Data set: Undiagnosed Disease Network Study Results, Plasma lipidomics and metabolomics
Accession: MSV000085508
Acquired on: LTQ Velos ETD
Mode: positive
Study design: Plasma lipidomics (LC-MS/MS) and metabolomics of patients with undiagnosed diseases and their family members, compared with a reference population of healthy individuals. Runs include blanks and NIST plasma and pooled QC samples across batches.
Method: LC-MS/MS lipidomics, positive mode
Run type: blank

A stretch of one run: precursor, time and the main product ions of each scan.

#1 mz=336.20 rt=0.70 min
  101.093   0.13
  115.089   0.17
  123.146   0.11
  206.202   0.06
  222.200   0.17
  248.293   0.07
  276.260   0.12
  278.101   0.11
  285.208   0.07
  290.134   0.13
  300.267   0.06
  301.241   0.08
  318.213   1.00
  319.187   0.42

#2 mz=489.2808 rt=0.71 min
  123.081   0.05
  283.186   0.05
  359.264   0.12
  369.158   0.07
  401.269   0.06
  429.179   0.08
  431.191   0.07
  445.313   0.08
  453.107   0.05
  454.167   0.11
  471.221   0.50
  472.355   0.36
  480.870   0.33
  489.280   1.00

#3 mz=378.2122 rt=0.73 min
  99.095   0.66
  101.114   0.32
  111.124   0.46
  113.096   0.41
  115.128   0.55
  123.131   0.31
  139.164   0.21
  155.152   0.26
  157.073   0.41
  248.118   0.37
  333.218   0.18
  343.242   0.18
  360.215   1.00
  361.191   0.83

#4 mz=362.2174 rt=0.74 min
  97.108   0.13
  99.035   0.17
  101.083   0.07
  111.141   0.10
  113.085   0.13
  115.112   0.12
  157.192   0.12
  232.192   0.11
  299.157   0.06
  302.211   0.06
  317.254   0.06
  327.028   0.14
  344.267   0.24
  345.183   1.00

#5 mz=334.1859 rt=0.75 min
  97.072   0.37
  99.101   0.20
  109.089   0.18
  115.138   0.26
  149.124   0.22
  157.134   0.14
  167.187   0.17
  169.042   0.27
  171.116   0.33
  215.172   0.13
  274.284   0.13
  299.123   0.19
  316.168   0.47
  317.226   1.00

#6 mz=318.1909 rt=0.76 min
  95.118   0.04
  97.090   0.13
  99.089   0.17
  101.071   0.06
  109.080   0.06
  113.045   0.05
  115.092   0.07
  157.052   0.38
  165.067   0.04
  169.149   0.10
  243.117   0.06
  283.141   0.07
  300.300   0.10
  301.162   1.00

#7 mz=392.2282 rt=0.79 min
  99.048   0.23
  111.070   0.10
  113.006   0.26
  115.022   0.14
  123.082   0.10
  149.078   0.12
  157.030   0.28
  262.201   0.10
  329.202   0.12
  332.255   0.10
  357.163   0.29
  374.127   0.59
  375.165   1.00
  392.231   0.76

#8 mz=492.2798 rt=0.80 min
  111.064   0.12
  113.116   0.22
  123.031   0.17
  137.183   0.15
  157.146   0.28
  319.280   0.11
  362.256   0.45
  415.370   0.11
  432.319   0.37
  441.315   0.09
  456.758   0.18
  457.378   0.27
  474.264   0.83
  475.240   1.00

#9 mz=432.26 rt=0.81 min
  99.048   0.05
  113.103   0.05
  171.074   0.05
  302.227   0.05
  355.113   0.05
  369.144   0.05
  381.190   0.06
  387.332   0.06
  397.122   0.13
  414.340   0.11
  415.211   1.00

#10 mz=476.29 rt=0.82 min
  113.099   0.07
  123.078   0.06
  156.976   0.09
  329.231   0.05
  346.207   0.10
  399.219   0.10
  401.234   0.05
  413.138   0.05
  431.316   0.04
  441.244   0.20
  458.473   0.17
  459.280   1.00

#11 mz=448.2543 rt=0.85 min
  97.108   0.12
  99.019   0.22
  109.150   0.10
  113.141   0.11
  123.089   0.18
  141.133   0.16
  157.169   0.14
  169.094   0.31
  318.214   0.38
  371.153   0.13
  385.277   0.11
  413.359   0.37
  430.424   0.39
  431.249   1.00

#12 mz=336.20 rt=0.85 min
  95.069   0.33
  97.065   0.82
  99.044   0.34
  101.060   0.54
  105.016   0.36
  123.081   0.37
  131.071   0.56
  141.090   0.32
  179.102   0.32
  201.022   0.29
  222.146   0.37
  229.259   0.28
  235.952   0.29
  318.207   1.00

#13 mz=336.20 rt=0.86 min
  97.066   0.13
  99.093   0.13
  101.046   0.12
  113.067   0.11
  115.091   0.11
  123.109   0.15
  222.160   0.13
  276.207   0.14
  278.265   0.10
  290.272   0.09
  300.138   0.18
  301.174   0.15
  318.200   1.00
  319.177   0.64

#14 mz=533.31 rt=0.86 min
  288.909   0.11
  300.909   0.07
  304.905   0.10
  317.912   0.06
  322.915   0.08
  347.923   0.25
  415.858   0.16
  431.853   0.06
  433.872   0.04
  473.876   0.06
  474.871   1.00
  492.883   0.21

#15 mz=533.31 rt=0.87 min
  343.206   0.20
  403.260   0.45
  415.874   0.26
  445.371   0.26
  473.263   0.31
  473.922   0.53
  474.996   0.80
  487.389   0.11
  489.257   0.19
  498.257   0.35
  515.276   1.00
  516.291   0.82
  524.801   0.65
  525.534   0.22

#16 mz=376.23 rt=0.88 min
  97.103   0.09
  99.077   0.36
  111.029   0.08
  113.031   0.10
  115.040   0.06
  123.099   0.06
  157.027   0.47
  169.053   0.09
  246.159   0.05
  299.129   0.07
  313.216   0.07
  341.157   0.32
  358.236   0.20
  359.169   1.00

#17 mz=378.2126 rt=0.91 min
  97.113   0.42
  99.138   0.78
  101.069   0.25
  111.143   0.28
  113.067   0.55
  115.104   0.63
  123.120   0.31
  141.188   0.34
  157.098   0.53
  248.299   0.42
  318.280   0.20
  343.228   0.43
  360.235   1.00
  361.256   0.97

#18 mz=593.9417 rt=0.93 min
  533.912   1.00
  535.346   0.05
  575.495   0.08
  576.400   0.07
  577.383   0.06

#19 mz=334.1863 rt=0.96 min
  97.123   0.34
  99.044   0.22
  101.087   0.31
  109.088   0.17
  113.101   0.40
  115.050   0.18
  123.023   0.12
  167.103   0.25
  169.194   0.33
  171.129   0.36
  215.148   0.12
  299.144   0.19
  316.147   0.49
  317.105   1.00

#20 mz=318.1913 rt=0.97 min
  97.100   0.11
  99.046   0.21
  101.069   0.09
  109.149   0.09
  113.016   0.07
  115.071   0.08
  127.147   0.05
  141.128   0.05
  157.082   0.32
  169.135   0.08
  243.162   0.07
  283.200   0.08
  300.301   0.10
  301.143   1.00

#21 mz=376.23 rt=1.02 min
  97.064   0.09
  99.104   0.35
  101.135   0.05
  113.098   0.07
  123.071   0.08
  157.074   0.47
  171.152   0.06
  246.244   0.07
  299.249   0.07
  313.221   0.06
  331.201   0.06
  341.160   0.39
  358.178   0.19
  359.145   1.00

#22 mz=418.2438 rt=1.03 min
  112.950   0.09
  123.094   0.11
  265.227   0.08
  274.953   0.10
  331.290   0.08
  342.306   0.09
  345.296   0.09
  359.180   0.19
  361.216   0.22
  373.338   0.12
  375.323   0.11
  384.273   0.12
  401.315   1.00
  402.201   0.63

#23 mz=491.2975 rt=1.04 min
  111.048   0.15
  113.055   0.21
  123.029   0.24
  125.086   0.15
  155.171   0.11
  157.142   0.28
  362.229   0.44
  415.060   0.21
  429.340   0.12
  432.241   0.32
  446.405   0.11
  457.241   0.47
  474.477   0.76
  475.264   1.00

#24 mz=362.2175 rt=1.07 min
  97.129   0.13
  99.050   0.15
  101.106   0.12
  113.058   0.18
  115.033   0.08
  123.023   0.10
  141.112   0.07
  157.129   0.16
  169.218   0.06
  215.215   0.08
  317.281   0.08
  327.245   0.13
  344.149   0.23
  345.211   1.00

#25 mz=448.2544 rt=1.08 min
  97.052   0.12
  99.047   0.15
  109.112   0.09
  113.075   0.10
  115.024   0.14
  123.105   0.13
  141.079   0.09
  157.039   0.14
  169.062   0.23
  318.210   0.32
  371.243   0.10
  413.300   0.31
  430.234   0.23
  431.171   1.00

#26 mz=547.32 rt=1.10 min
  303.198   0.11
  357.175   0.11
  417.371   0.45
  427.273   0.11
  449.205   0.18
  459.284   0.19
  487.310   0.30
  489.224   0.29
  511.216   0.17
  512.244   0.26
  528.768   0.20
  529.394   1.00
  530.284   0.72
  539.078   0.12

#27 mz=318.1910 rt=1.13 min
  98.996   0.20
  113.045   0.09
  115.028   0.08
  123.075   0.04
  127.073   0.05
  141.104   0.05
  157.015   0.38
  165.113   0.06
  169.073   0.09
  183.101   0.05
  243.171   0.07
  283.182   0.09
  300.240   0.10
  301.106   1.00

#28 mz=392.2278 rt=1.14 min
  97.122   0.13
  99.067   0.28
  111.143   0.12
  113.147   0.22
  115.057   0.14
  123.076   0.11
  157.167   0.20
  169.164   0.09
  262.193   0.13
  329.341   0.13
  341.175   0.09
  357.069   0.40
  374.287   0.54
  375.194   1.00

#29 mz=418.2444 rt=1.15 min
  99.034   0.09
  113.071   0.07
  123.072   0.07
  139.112   0.06
  157.176   0.11
  169.130   0.06
  341.190   0.13
  355.255   0.11
  358.247   0.09
  373.251   0.15
  383.256   0.22
  400.328   0.23
  401.176   1.00
  418.241   0.20

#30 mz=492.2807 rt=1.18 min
  111.015   0.28
  113.053   0.32
  123.036   0.24
  157.062   0.32
  248.077   0.14
  345.241   0.14
  362.221   0.34
  415.315   0.13
  432.321   0.42
  441.402   0.14
  457.261   0.51
  473.411   0.14
  474.501   0.71
  475.286   1.00

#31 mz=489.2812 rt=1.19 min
  317.197   0.11
  359.206   0.25
  390.948   0.15
  401.280   0.28
  427.318   0.11
  429.050   0.26
  431.287   0.17
  443.484   0.13
  453.351   0.17
  454.352   0.13
  471.325   0.94
  472.231   1.00
  473.091   0.11
  480.723   0.86

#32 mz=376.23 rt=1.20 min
  97.080   0.14
  99.076   0.37
  113.048   0.14
  115.117   0.09
  123.128   0.08
  157.047   0.52
  169.034   0.08
  299.248   0.08
  313.224   0.09
  316.120   0.07
  331.104   0.12
  341.204   0.39
  358.357   0.18
  359.179   1.00

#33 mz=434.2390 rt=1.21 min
  97.020   0.08
  99.031   0.16
  113.135   0.14
  115.067   0.08
  123.035   0.11
  157.044   0.12
  304.210   0.10
  357.154   0.08
  371.093   0.08
  374.314   0.09
  389.169   0.07
  399.145   0.23
  416.128   0.33
  417.191   1.00

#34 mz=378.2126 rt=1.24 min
  97.103   0.63
  99.128   1.00
  109.149   0.16
  111.129   0.35
  113.061   0.52
  115.157   0.48
  123.084   0.57
  141.086   0.40
  157.123   0.56
  158.904   0.19
  248.312   0.45
  343.098   0.33
  360.217   0.88
  361.184   0.95

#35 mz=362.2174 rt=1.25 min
  95.095   0.05
  97.092   0.13
  99.094   0.21
  101.134   0.13
  115.080   0.06
  123.133   0.09
  139.182   0.05
  157.155   0.11
  181.224   0.07
  232.177   0.09
  326.229   0.06
  327.096   0.09
  344.367   0.29
  345.203   1.00

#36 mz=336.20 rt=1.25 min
  95.085   0.28
  97.065   0.57
  101.060   0.40
  123.082   0.33
  131.070   0.37
  144.907   0.26
  162.880   0.29
  164.108   0.46
  184.022   0.30
  222.147   0.37
  318.207   1.00
  318.243   0.34
  329.952   0.27

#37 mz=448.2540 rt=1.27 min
  97.059   0.14
  99.022   0.16
  109.149   0.12
  113.113   0.14
  115.116   0.18
  123.100   0.18
  141.095   0.10
  157.068   0.17
  169.069   0.37
  318.174   0.43
  371.162   0.11
  413.142   0.37
  429.759   0.12
  431.241   1.00

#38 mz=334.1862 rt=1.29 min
  97.111   0.31
  99.071   0.17
  101.075   0.24
  109.102   0.11
  111.150   0.16
  113.003   0.18
  115.096   0.24
  157.124   0.20
  167.021   0.17
  169.119   0.18
  171.098   0.23
  299.213   0.16
  316.291   0.49
  317.216   1.00

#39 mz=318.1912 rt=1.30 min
  97.049   0.11
  99.069   0.19
  101.022   0.06
  109.056   0.08
  113.121   0.07
  115.124   0.08
  123.033   0.07
  125.015   0.05
  157.064   0.33
  169.111   0.08
  243.178   0.05
  283.184   0.08
  300.132   0.12
  301.122   1.00

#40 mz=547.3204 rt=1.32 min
  307.123   0.13
  417.332   0.62
  427.082   0.14
  443.174   0.12
  449.002   0.26
  459.208   0.24
  471.271   0.12
  487.257   0.34
  489.282   0.30
  501.316   0.13
  503.334   0.14
  512.367   0.38
  529.219   1.00
  530.275   1.00

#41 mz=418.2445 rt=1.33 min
  99.050   0.08
  113.101   0.07
  123.078   0.10
  342.171   0.09
  345.214   0.07
  359.193   0.19
  361.253   0.16
  373.245   0.13
  374.233   0.08
  377.324   0.10
  383.287   0.13
  384.205   0.08
  401.323   1.00
  402.220   0.62

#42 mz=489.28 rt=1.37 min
  137.097   0.11
  211.205   0.11
  357.293   0.12
  359.273   0.18
  385.406   0.15
  401.321   0.25
  427.272   0.11
  429.173   0.17
  431.314   0.18
  444.302   0.13
  454.233   0.23
  471.238   1.00
  472.320   0.88
  480.872   0.80

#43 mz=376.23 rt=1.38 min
  97.082   0.10
  99.049   0.35
  111.151   0.06
  115.065   0.09
  123.087   0.07
  157.140   0.41
  169.150   0.06
  171.027   0.05
  246.246   0.07
  299.251   0.06
  316.250   0.05
  341.203   0.35
  358.409   0.18
  359.208   1.00

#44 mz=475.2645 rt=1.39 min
  99.040   0.04
  111.125   0.04
  113.077   0.09
  123.134   0.07
  139.158   0.04
  157.080   0.07
  346.299   0.10
  399.260   0.08
  413.171   0.05
  416.399   0.04
  431.340   0.04
  441.171   0.18
  458.524   0.17
  459.253   1.00

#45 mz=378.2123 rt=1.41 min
  97.090   0.40
  99.008   0.40
  101.103   0.16
  111.124   0.16
  113.087   0.23
  115.132   0.52
  137.013   0.16
  141.001   0.25
  157.056   0.52
  248.107   0.39
  318.317   0.20
  343.290   0.20
  360.332   0.53
  361.213   1.00

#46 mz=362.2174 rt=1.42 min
  97.133   0.16
  99.086   0.20
  111.028   0.09
  113.142   0.16
  115.080   0.06
  123.158   0.07
  157.147   0.12
  181.182   0.06
  215.147   0.07
  302.265   0.06
  317.278   0.09
  327.215   0.08
  344.280   0.23
  345.252   1.00

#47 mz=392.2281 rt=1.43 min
  99.039   0.18
  101.095   0.07
  113.023   0.27
  123.130   0.09
  127.031   0.09
  157.059   0.24
  329.209   0.09
  332.185   0.12
  341.243   0.11
  356.197   0.12
  357.202   0.30
  373.682   0.07
  374.316   0.44
  375.205   1.00

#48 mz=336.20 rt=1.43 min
  97.065   0.97
  99.043   0.58
  101.059   0.64
  114.911   0.40
  115.075   0.97
  123.080   0.62
  131.070   0.69
  216.971   0.43
  222.149   0.49
  225.265   0.44
  269.714   0.45
  318.167   0.45
  318.206   1.00
  318.244   0.66

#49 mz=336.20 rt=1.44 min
  97.087   0.12
  101.131   0.06
  111.148   0.06
  113.115   0.06
  123.064   0.06
  124.045   0.07
  131.050   0.07
  222.170   0.10
  276.141   0.12
  290.265   0.11
  294.289   0.07
  300.180   0.10
  318.179   1.00
  319.218   0.59

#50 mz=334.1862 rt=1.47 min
  99.125   0.14
  101.094   0.31
  109.072   0.21
  111.114   0.15
  115.154   0.22
  131.123   0.12
  149.090   0.14
  157.156   0.31
  167.063   0.22
  169.121   0.28
  171.056   0.29
  299.166   0.17
  316.226   0.41
  317.189   1.00

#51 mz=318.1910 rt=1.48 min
  95.106   0.04
  99.032   0.19
  101.074   0.07
  109.066   0.06
  113.038   0.08
  115.042   0.05
  127.079   0.05
  157.043   0.32
  169.043   0.09
  243.162   0.06
  283.131   0.09
  300.350   0.11
  301.137   1.00

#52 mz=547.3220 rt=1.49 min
  417.208   0.33
  433.385   0.09
  459.318   0.15
  485.221   0.08
  487.231   0.17
  489.310   0.16
  501.373   0.08
  503.232   0.09
  512.407   0.19
  528.652   0.10
  529.413   0.56
  530.308   0.44
  538.648   0.10
  547.318   1.00

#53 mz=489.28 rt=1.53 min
  329.194   0.11
  359.180   0.23
  369.285   0.11
  401.201   0.26
  412.238   0.10
  426.291   0.13
  428.935   0.16
  431.241   0.16
  443.388   0.16
  445.167   0.16
  454.274   0.29
  471.308   0.87
  472.234   1.00
  480.824   1.00

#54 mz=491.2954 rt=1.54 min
  111.095   0.09
  112.996   0.17
  115.116   0.10
  123.031   0.23
  125.113   0.10
  137.084   0.11
  141.135   0.13
  157.115   0.16
  362.344   0.38
  432.280   0.25
  457.045   0.37
  473.413   0.09
  474.372   0.48
  475.255   1.00

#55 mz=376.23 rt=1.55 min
  97.103   0.12
  99.059   0.39
  101.074   0.06
  109.120   0.06
  113.113   0.12
  115.087   0.07
  141.106   0.06
  157.036   0.51
  169.162   0.10
  171.144   0.06
  331.239   0.07
  341.215   0.35
  358.253   0.24
  359.151   1.00

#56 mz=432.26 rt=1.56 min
  99.107   0.05
  113.020   0.05
  123.122   0.04
  302.198   0.04
  355.281   0.04
  369.197   0.05
  397.289   0.14
  414.422   0.11
  415.258   1.00

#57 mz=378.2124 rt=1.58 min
  97.080   0.38
  99.078   0.41
  101.116   0.20
  111.075   0.21
  113.108   0.20
  115.149   0.30
  123.133   0.20
  141.176   0.18
  157.051   0.37
  248.251   0.26
  343.343   0.11
  360.243   0.50
  361.182   0.49
  378.207   1.00

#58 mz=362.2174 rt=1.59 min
  99.136   0.22
  101.135   0.12
  111.125   0.11
  113.053   0.08
  115.018   0.12
  123.057   0.07
  157.123   0.13
  171.146   0.05
  232.149   0.08
  243.195   0.07
  285.228   0.05
  327.179   0.13
  344.171   0.19
  345.250   1.00

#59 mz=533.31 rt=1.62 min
  343.064   0.18
  403.199   0.42
  435.165   0.13
  445.283   0.16
  459.285   0.13
  473.292   0.37
  475.033   0.27
  489.168   0.13
  497.136   0.16
  498.290   0.32
  515.315   1.00
  516.369   0.60
  524.818   0.83
  527.428   0.13

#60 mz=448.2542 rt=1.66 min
  97.060   0.12
  99.062   0.17
  109.110   0.10
  113.085   0.11
  115.145   0.21
  123.050   0.16
  141.158   0.13
  157.184   0.14
  169.123   0.25
  318.238   0.36
  371.277   0.11
  413.334   0.30
  430.388   0.32
  431.273   1.00
